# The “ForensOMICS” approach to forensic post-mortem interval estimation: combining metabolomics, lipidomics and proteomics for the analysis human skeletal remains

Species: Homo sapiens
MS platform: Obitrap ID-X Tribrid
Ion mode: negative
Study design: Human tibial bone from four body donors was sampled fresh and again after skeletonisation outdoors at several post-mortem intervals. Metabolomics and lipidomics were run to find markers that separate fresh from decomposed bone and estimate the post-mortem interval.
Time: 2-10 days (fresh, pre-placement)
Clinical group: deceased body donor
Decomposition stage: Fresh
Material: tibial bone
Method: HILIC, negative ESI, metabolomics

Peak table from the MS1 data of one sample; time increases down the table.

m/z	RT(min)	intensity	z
887.660	7.33	8.9e4	1
787.531	7.33	7.2e4	-
1057.707	7.33	6.3e4	-
783.560	7.33	5.2e4	-
932.689	7.33	5.1e4	-
439.282	7.33	4.2e4	-
927.662	7.33	4.1e4	-
919.601	7.33	4.0e4	-
891.652	7.34	1.9e5	-
1027.756	7.34	1.2e5	1
756.568	7.35	1.4e5	1
915.690	7.35	1.4e5	-
839.620	7.35	7.7e4	1
857.646	7.35	7.6e4	-
902.638	7.35	6.5e4	-
644.379	7.35	5.7e4	-
606.321	7.35	4.6e4	-
1031.689	7.35	4.6e4	-
934.649	7.36	1.3e5	-
814.594	7.37	1.3e5	1
865.588	7.37	4.7e4	-
594.508	7.38	1.1e5	1
1055.698	7.38	8.7e4	1
914.531	7.39	1.7e5	1
1024.771	7.39	1.5e5	-
768.529	7.39	1.4e5	1
789.546	7.39	1.4e5	1
777.546	7.39	9.7e4	-
914.681	7.39	7.5e4	-
982.518	7.39	6.7e4	-
830.521	7.39	5.4e4	-
955.606	7.39	4.7e4	-
949.588	7.39	4.1e4	-
908.514	7.40	1.1e5	1
976.501	7.40	5.2e4	-
807.559	7.40	4.6e4	-
755.529	7.41	7.8e4	1
547.507	7.41	6.7e4	-
891.691	7.41	4.4e4	-
892.655	7.42	1.2e5	-
918.670	7.42	1.1e5	-
775.529	7.42	8.0e4	-
836.515	7.42	4.5e4	-
1035.720	7.42	4.2e4	-
810.577	7.43	8.7e4	-
559.344	7.44	1.3e5	1
1067.849	7.44	6.5e4	-
979.555	7.44	5.7e4	-
931.644	7.44	5.2e4	-
536.197	7.44	4.2e4	-
911.568	7.45	2.2e5	1
837.642	7.45	2.0e5	1
765.569	7.45	1.9e5	1
913.634	7.45	1.6e5	1
738.585	7.45	1.6e5	-
815.562	7.45	1.3e5	1
827.559	7.45	7.8e4	1
1182.936	7.45	5.3e4	-
905.551	7.45	1.8e5	1
833.552	7.45	6.6e4	-
715.569	7.46	1.9e5	1
934.530	7.46	1.9e5	1
1011.763	7.46	1.7e5	1
847.589	7.46	7.6e4	1
862.531	7.46	7.5e4	-
767.528	7.46	7.0e4	-
1053.718	7.46	4.0e4	-
863.658	7.47	2.2e5	1
794.544	7.47	2.0e5	1
859.663	7.47	1.7e5	1
973.538	7.47	7.7e4	-
907.686	7.47	7.3e4	-
856.536	7.47	6.9e4	1
932.717	7.47	6.7e4	-
903.690	7.47	6.4e4	1
1002.516	7.47	6.3e4	1
1017.680	7.47	4.8e4	-
892.693	7.47	4.2e4	-
1070.504	7.47	3.9e4	-
530.368	7.48	1.4e5	-
922.577	7.48	3.9e4	-
1008.534	7.49	5.9e4	1
863.619	7.49	5.2e4	-
951.698	7.50	1.8e5	1
1003.741	7.50	1.6e5	-
871.662	7.50	1.1e5	1
726.385	7.50	6.6e4	-
727.533	7.50	5.6e4	-
799.607	7.51	9.6e4	1
519.404	7.52	2.0e5	1
473.398	7.52	1.0e5	1
877.597	7.52	4.1e4	-
1009.690	7.52	3.9e4	-
917.706	7.53	2.3e5	1
958.724	7.53	9.9e4	-
889.637	7.54	2.1e5	-
777.546	7.54	1.9e5	-
795.632	7.54	1.9e5	1
1004.746	7.54	8.7e4	-
852.662	7.54	8.1e4	-
810.611	7.54	7.1e4	-
986.744	7.54	6.2e4	-
1154.908	7.54	5.8e4	1
368.245	7.54	5.6e4	-
845.534	7.54	4.3e4	-
836.594	7.55	1.5e5	-
929.705	7.55	9.1e4	1
570.337	7.55	7.4e4	-
743.521	7.55	6.7e4	-
837.501	7.55	6.2e4	-
783.553	7.55	5.8e4	-
958.712	7.56	6.8e4	-
880.614	7.56	4.1e4	-
869.596	7.57	1.4e5	1
890.639	7.57	1.3e5	-
843.517	7.57	7.6e4	-
995.767	7.58	1.9e5	1
771.551	7.58	1.7e5	1
978.725	7.58	1.3e5	-
1033.787	7.58	8.3e4	1
1057.709	7.58	5.3e4	-
895.610	7.58	5.3e4	-
970.749	7.58	5.3e4	-
852.583	7.58	5.1e4	-
650.367	7.58	4.9e4	-
600.501	7.58	4.8e4	-
844.632	7.58	4.7e4	-
1018.760	7.58	4.5e4	-
822.610	7.58	4.4e4	-
1039.817	7.58	4.4e4	-
916.655	7.59	1.6e5	-
851.658	7.59	1.5e5	-
865.532	7.59	1.4e5	1
1181.933	7.59	1.3e5	1
1067.848	7.59	1.3e5	1
819.595	7.59	1.1e5	1
1091.238	7.59	9.0e4	1
841.575	7.59	7.6e4	-
1089.239	7.59	6.0e4	1
1035.719	7.59	5.6e4	-
773.376	7.59	5.5e4	-
477.342	7.59	4.5e4	-
871.549	7.60	1.7e5	-
793.539	7.60	1.1e5	-
933.520	7.60	7.9e4	-
939.535	7.60	6.7e4	-
1139.888	7.60	6.3e4	1
869.533	7.60	5.6e4	1
798.571	7.61	1.4e5	-
810.577	7.61	1.1e5	-
1116.258	7.61	5.5e4	1
951.667	7.61	4.2e4	-
808.562	7.62	1.6e5	-
769.538	7.62	7.0e4	1
1065.833	7.62	6.7e4	1
863.517	7.62	6.4e4	-
772.374	7.62	6.0e4	-
633.341	7.62	6.0e4	-
929.665	7.62	5.9e4	-
687.430	7.62	4.6e4	-
875.575	7.62	4.1e4	-
739.588	7.62	4.1e4	-
849.560	7.62	4.0e4	-
536.197	7.62	4.0e4	-
757.563	7.63	8.7e4	-
792.605	7.63	5.7e4	-
606.321	7.63	4.4e4	-
812.595	7.63	4.3e4	-
897.565	7.64	2.0e5	-
809.572	7.64	1.8e5	-
891.548	7.64	1.6e5	1
865.673	7.64	1.4e5	1
799.569	7.64	1.0e5	1
820.559	7.64	1.0e5	-
966.559	7.64	9.0e4	1
835.622	7.64	7.0e4	-
599.327	7.64	5.3e4	-
862.607	7.64	5.2e4	-
807.631	7.65	2.4e5	1
797.568	7.65	2.2e5	-
899.624	7.65	8.1e4	1
758.563	7.65	7.7e4	-
965.552	7.65	6.4e4	-
947.642	7.65	5.4e4	-
865.582	7.65	5.2e4	1
946.645	7.65	5.1e4	-
1071.727	7.65	4.2e4	-
1006.678	7.65	4.1e4	-
1093.864	7.66	1.4e5	1
959.535	7.66	7.1e4	1
861.677	7.66	6.8e4	-
1166.907	7.66	5.9e4	-
1017.756	7.66	5.7e4	-
509.350	7.66	5.2e4	-
854.602	7.66	4.0e4	-
838.609	7.67	1.6e5	-
821.571	7.67	7.0e4	-
590.489	7.67	5.0e4	-
923.581	7.67	4.2e4	-
1048.728	7.67	4.1e4	-
566.513	7.68	1.9e5	1
792.572	7.68	1.2e5	-
819.554	7.68	9.0e4	-
901.637	7.69	9.2e4	1
581.496	7.69	8.3e4	-
1067.793	7.70	2.2e5	1
869.668	7.70	2.1e5	-
813.621	7.70	1.7e5	-
580.492	7.70	1.2e5	-
885.666	7.70	1.1e5	1
695.494	7.70	8.7e4	-
582.344	7.70	8.2e4	-
649.489	7.70	8.2e4	-
1079.715	7.70	6.2e4	-
847.590	7.70	5.8e4	-
708.611	7.70	4.6e4	-
734.524	7.70	4.3e4	-
960.719	7.71	1.7e5	-
618.426	7.71	1.0e5	-
1005.676	7.71	7.0e4	-
718.483	7.71	6.5e4	-
596.489	7.71	5.1e4	-
779.603	7.71	3.9e4	-
837.643	7.72	8.6e4	-
640.466	7.72	4.8e4	-
941.666	7.73	1.8e5	1
830.684	7.73	1.6e5	1
634.471	7.73	1.3e5	1
583.441	7.73	5.2e4	-
578.556	7.74	2.2e5	-
586.499	7.74	2.0e5	-
648.485	7.74	1.7e5	-
785.590	7.74	1.7e5	1
694.491	7.74	1.6e5	-
712.466	7.74	1.6e5	1
870.672	7.74	1.5e5	-
583.467	7.74	1.0e5	-
956.714	7.74	7.8e4	-
579.548	7.74	7.5e4	-
1069.798	7.74	7.0e4	-
775.484	7.74	4.7e4	-
1165.905	7.74	4.5e4	-
772.591	7.75	2.0e5	-
595.485	7.75	1.3e5	-
626.534	7.75	1.2e5	1
616.428	7.75	1.1e5	-
814.624	7.75	8.9e4	-
587.515	7.75	7.9e4	-
690.532	7.75	7.9e4	-
849.643	7.75	4.8e4	-
845.597	7.76	1.5e5	1
695.544	7.76	1.4e5	-
879.614	7.76	6.5e4	-
619.429	7.76	6.4e4	-
1018.682	7.76	5.5e4	-
852.662	7.76	5.4e4	-
620.463	7.76	4.1e4	-
612.518	7.76	3.9e4	-
494.359	7.77	1.5e5	-
384.933	7.77	7.6e4	-
952.751	7.77	6.8e4	-
1064.728	7.77	6.1e4	-
1009.687	7.77	4.7e4	-
913.587	7.77	4.2e4	-
889.673	7.78	1.9e5	1
962.737	7.78	1.2e5	-
906.708	7.78	7.8e4	-
602.508	7.78	5.1e4	-
617.432	7.78	3.9e4	-
927.669	7.79	1.5e5	1
823.588	7.79	1.5e5	1
688.390	7.79	1.4e5	-
824.626	7.79	4.9e4	-
887.662	7.79	4.7e4	-
773.376	7.79	4.5e4	-
1053.710	7.79	4.2e4	-
1052.801	7.80	2.0e5	-
936.719	7.80	2.0e5	-
915.690	7.80	1.9e5	1
849.605	7.80	1.6e5	1
923.580	7.80	9.5e4	1
917.563	7.80	6.7e4	1
693.538	7.80	4.4e4	-
477.341	7.80	4.2e4	-
861.606	7.81	2.1e5	1
993.683	7.81	1.7e5	-
961.735	7.81	1.6e5	-
508.347	7.81	1.1e5	-
1119.879	7.81	9.5e4	1
769.579	7.81	7.8e4	-
811.591	7.82	1.9e5	1
722.501	7.82	1.6e5	1
625.513	7.82	1.6e5	1
559.344	7.82	1.3e5	-
452.311	7.82	5.7e4	-
772.374	7.82	5.5e4	-
810.609	7.82	4.9e4	-
483.326	7.82	4.0e4	-
767.566	7.83	8.9e4	1
689.391	7.83	8.8e4	-
789.546	7.83	7.5e4	-
452.921	7.83	5.1e4	-
892.695	7.83	4.5e4	-
647.534	7.83	4.5e4	-
755.565	7.84	7.6e4	1
508.874	7.84	5.6e4	-
1036.692	7.84	4.2e4	-
1050.789	7.84	4.1e4	-
809.647	7.85	1.8e5	1
837.663	7.85	1.5e5	-
967.678	7.85	1.1e5	1
815.626	7.85	8.2e4	-
708.612	7.85	7.2e4	-
780.562	7.85	4.7e4	-
610.530	7.86	1.6e5	-
1061.708	7.86	7.4e4	-
978.729	7.86	7.2e4	-
726.385	7.86	5.9e4	-
891.691	7.86	5.8e4	-
791.563	7.86	5.2e4	-
831.557	7.86	4.5e4	-
777.547	7.86	3.9e4	-
793.578	7.87	1.2e5	1
819.592	7.87	1.0e5	1
1043.700	7.87	9.5e4	1
514.891	7.87	6.7e4	-
1053.805	7.87	6.2e4	-
874.609	7.87	6.2e4	-
1023.771	7.87	5.1e4	-
886.669	7.87	4.7e4	-
893.630	7.88	1.0e5	1
861.678	7.88	8.8e4	-
815.563	7.88	6.2e4	1
829.641	7.88	4.8e4	-
838.666	7.88	4.1e4	-
905.704	7.89	1.3e5	-
607.456	7.89	1.1e5	1
1125.702	7.89	1.0e5	-
817.578	7.89	9.3e4	-
1018.759	7.89	5.8e4	-
862.675	7.90	1.7e5	-
818.587	7.90	1.6e5	-
545.455	7.90	1.3e5	1
863.668	7.90	9.2e4	-
1099.684	7.90	8.0e4	-
1077.694	7.90	7.1e4	1
906.633	7.90	6.1e4	-
1181.933	7.90	4.8e4	1
854.600	7.90	4.2e4	-
803.562	7.90	2.3e5	1
875.621	7.90	1.6e5	-
788.577	7.90	1.3e5	-
865.674	7.90	9.4e4	1
903.650	7.90	6.6e4	-
356.279	7.90	6.1e4	-
1010.794	7.90	5.9e4	-
871.550	7.90	5.4e4	-
771.551	7.90	5.3e4	-
865.532	7.91	4.7e4	-
902.639	7.91	4.3e4	-
897.691	7.92	1.4e5	-
604.456	7.92	5.8e4	1
1100.687	7.92	5.3e4	-
1041.690	7.93	7.1e4	-
1047.680	7.93	5.8e4	-
780.597	7.94	1.1e5	-
841.640	7.95	1.9e5	1
823.656	7.96	7.0e4	-
832.633	7.96	6.2e4	-
1049.685	7.96	4.5e4	-
1126.704	7.97	7.9e4	1
362.939	7.97	5.8e4	-
695.544	7.98	1.4e5	1
1036.807	7.98	1.1e5	-
1124.726	7.98	1.1e5	-
832.565	7.98	8.3e4	1
1017.684	7.98	6.5e4	-
867.652	7.98	6.0e4	-
898.696	7.98	4.3e4	-
378.916	7.99	2.0e5	-
975.674	7.99	1.2e5	-
858.579	7.99	1.1e5	1
653.534	7.99	6.3e4	-
644.379	7.99	6.0e4	-
1103.705	7.99	5.2e4	-
576.862	7.99	4.8e4	-
1048.683	7.99	4.8e4	-
815.627	8.00	1.3e5	1
951.708	8.00	1.0e5	1
416.282	8.00	9.8e4	-
978.766	8.00	6.3e4	-
874.681	8.00	6.3e4	-
949.658	8.00	5.9e4	-
1176.759	8.00	5.8e4	1
755.564	8.00	5.3e4	-
446.261	8.00	4.3e4	-
404.290	8.00	4.2e4	-
633.341	8.00	3.9e4	-
861.605	8.01	9.2e4	-
687.429	8.01	4.3e4	-
